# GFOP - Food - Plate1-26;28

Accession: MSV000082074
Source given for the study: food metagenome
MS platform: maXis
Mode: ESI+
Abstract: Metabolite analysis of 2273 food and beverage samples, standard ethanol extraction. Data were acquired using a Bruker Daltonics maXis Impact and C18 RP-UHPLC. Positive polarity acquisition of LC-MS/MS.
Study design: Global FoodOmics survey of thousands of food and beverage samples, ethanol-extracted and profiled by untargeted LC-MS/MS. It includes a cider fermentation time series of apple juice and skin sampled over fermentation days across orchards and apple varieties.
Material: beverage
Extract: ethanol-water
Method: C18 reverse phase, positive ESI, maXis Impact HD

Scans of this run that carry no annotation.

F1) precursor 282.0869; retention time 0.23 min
85.030/97; 97.029/104; 111.030/95; 117.028/78; 119.019/76; 123.030/86; 127.039/197; 129.030/91; 131.019/120; 132.034/89; 138.035/154; 143.019/293; 144.034/139; 145.035/96; 147.040/238; 149.030/99; 153.039/139; 155.019/484; 156.021/82; 156.045/95; 157.019/72; 157.032/64; 161.029/382; 162.043/114; 167.019/86; 173.029/999; 174.033/161; 175.029/135; 183.050/166; 185.030/365; 186.031/72; 191.040/133; 192.055/299; 203.040/362; 215.039/94; 221.050/206

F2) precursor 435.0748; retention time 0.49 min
220.118/96; 229.032/999; 230.035/74; 231.084/108; 242.099/133

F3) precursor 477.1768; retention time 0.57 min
164.022/59; 218.073/90; 220.118/46; 228.052/57; 236.081/136; 242.100/41; 258.070/278; 276.076/999; 277.076/187; 294.087/289; 295.091/93; 329.101/62; 459.170/78; 477.176/307

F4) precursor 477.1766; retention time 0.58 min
146.011/49; 164.022/51; 182.035/51; 218.073/49; 236.080/97; 258.068/325; 276.076/999; 277.079/162; 294.086/370; 295.089/49; 459.169/69; 477.175/281

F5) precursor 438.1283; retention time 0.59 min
90.057/75; 184.099/93; 202.108/155; 220.118/999; 221.120/92; 242.100/90; 258.066/63; 276.076/485; 277.077/70; 294.084/163

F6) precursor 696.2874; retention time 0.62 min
276.076/145; 294.086/75; 347.113/40; 459.166/86; 477.176/999; 478.180/210; 479.179/40

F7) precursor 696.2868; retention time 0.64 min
276.076/146; 459.166/86; 477.176/999; 478.178/197

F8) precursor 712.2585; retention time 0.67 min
202.109/202; 274.037/238; 292.049/158; 345.074/159; 346.073/44; 363.084/219; 386.089/73; 457.131/255; 458.134/78; 475.135/232; 476.133/60; 491.156/107; 492.144/137; 493.088/73; 493.148/999; 494.150/257; 495.151/145

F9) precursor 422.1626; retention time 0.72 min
242.100/999; 243.048/111; 243.103/137

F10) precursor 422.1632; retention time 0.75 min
149.025/61; 203.053/67; 242.100/999; 243.047/360; 243.104/121

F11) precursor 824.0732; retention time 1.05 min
203.052/999; 204.057/108; 644.011/241

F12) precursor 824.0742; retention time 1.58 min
200.239/138; 203.053/999; 204.056/94; 644.010/339

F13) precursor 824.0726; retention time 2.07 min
200.238/214; 203.052/999; 204.056/71; 377.079/41; 644.010/266; 645.009/43

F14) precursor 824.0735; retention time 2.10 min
200.238/241; 201.239/51; 203.052/999; 204.054/84; 377.091/46; 644.011/282

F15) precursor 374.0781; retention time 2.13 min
135.044/153; 145.028/48; 163.040/999; 164.041/104

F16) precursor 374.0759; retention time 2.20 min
135.043/120; 145.027/104; 163.040/999; 164.042/76; 359.071/45

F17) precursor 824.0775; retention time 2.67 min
200.236/284; 203.053/999; 204.057/69; 644.011/328

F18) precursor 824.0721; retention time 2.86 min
200.237/161; 201.238/52; 203.053/999; 204.058/93; 644.011/298; 645.018/50

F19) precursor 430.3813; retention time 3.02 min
109.101/52; 127.039/235; 137.099/58; 164.087/80; 165.091/999; 166.097/112; 430.381/137

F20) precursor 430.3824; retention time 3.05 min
127.039/473; 136.090/42; 137.095/94; 164.086/74; 165.090/999; 166.094/125; 430.387/96

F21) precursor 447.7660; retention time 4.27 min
89.061/324; 133.086/999; 144.078/266; 177.112/496; 191.036/218; 425.219/210

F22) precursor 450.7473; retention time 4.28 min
89.059/51; 123.044/99; 133.083/73; 135.044/69; 137.024/106; 147.045/138; 163.039/120; 165.020/59; 165.057/155; 177.112/61; 191.035/999; 192.040/61; 207.065/70; 259.061/199; 301.071/245; 317.068/73; 343.081/188; 450.745/361

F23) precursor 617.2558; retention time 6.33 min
200.237/88; 289.944/41; 331.954/43; 393.969/107; 413.976/53; 415.971/71; 437.194/999; 438.197/324; 455.989/107; 475.993/96; 477.990/195; 540.006/514; 558.014/157

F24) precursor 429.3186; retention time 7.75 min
137.096/25; 165.091/187; 166.092/22; 261.132/13; 307.272/11; 429.319/999

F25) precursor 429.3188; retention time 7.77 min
137.096/33; 165.091/319; 166.093/19; 191.109/17; 205.122/21; 261.131/21; 429.319/999

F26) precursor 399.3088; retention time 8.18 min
165.091/40; 175.015/332; 193.030/41; 231.078/169; 399.308/999

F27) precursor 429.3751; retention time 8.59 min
149.097/49; 164.073/247; 165.090/999; 166.095/72; 203.048/50; 205.121/71; 307.261/55; 429.372/49

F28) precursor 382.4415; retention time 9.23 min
109.103/70; 203.055/106; 214.249/53; 382.440/999

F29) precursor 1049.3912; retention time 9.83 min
89.060/57; 133.086/127; 177.112/77; 191.139/178; 195.124/45; 239.146/65; 245.227/88; 263.237/139; 283.176/59; 307.263/999; 308.267/212; 309.276/86; 1045.743/62; 1046.240/87; 1046.748/169; 1047.255/167; 1047.756/83; 1049.390/184

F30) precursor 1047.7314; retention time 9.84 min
89.060/50; 133.087/167; 177.114/105; 191.140/146; 239.149/78; 245.227/92; 263.236/163; 283.173/55; 307.264/999; 308.266/259; 309.272/65; 351.292/44; 1045.747/136
